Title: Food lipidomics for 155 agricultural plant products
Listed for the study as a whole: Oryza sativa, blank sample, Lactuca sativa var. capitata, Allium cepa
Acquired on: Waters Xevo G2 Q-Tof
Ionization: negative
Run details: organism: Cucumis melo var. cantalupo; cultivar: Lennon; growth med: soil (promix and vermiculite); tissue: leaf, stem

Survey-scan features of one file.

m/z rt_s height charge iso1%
695.4696 546 4.7e2 - -
951.5219 546 2.7e2 - -
144.9213 546 2.2e2 - -
187.9448 547 3.6e2 - -
136.0521 547 2.7e2 - -
159.9732 547 4.1e2 - -
127.0510 547 2.8e2 - -
106.0412 548 2.7e2 - -
672.4621 548 5.7e2 - -
756.4463 548 2.4e2 - -
123.0542 548 4.5e2 - -
144.8784 548 3.4e2 - -
199.8050 548 5.0e2 - -
672.4778 548 3.7e2 1 40
125.0327 548 2.6e2 - -
180.8604 549 2.0e2 - -
697.4696 549 2.8e2 - -
181.9399 549 2.1e2 - -
146.9659 550 4.4e2 - -
938.5381 550 2.1e2 - -
146.8813 551 2.9e2 - -
231.9348 551 3.4e2 - -
485.2835 551 2.3e2 - -
791.4337 551 1.9e2 - -
195.8133 552 6.0e2 - -
938.5390 552 4.5e2 1 52
219.8474 552 3.8e2 - -
197.8110 552 4.6e2 - -
694.4460 552 2.3e2 - -
951.5284 552 2.3e2 - -
692.4372 553 1.9e2 - -
300.2063 553 2.6e2 - -
670.4555 553 5.1e2 - -
975.8234 553 4.1e2 - -
322.7155 553 3.6e2 - -
179.8578 553 2.9e2 - -
134.0358 553 2.8e2 - -
756.4393 553 2.6e2 - -
144.8808 553 5.3e2 - -
136.0533 554 3.7e2 - -
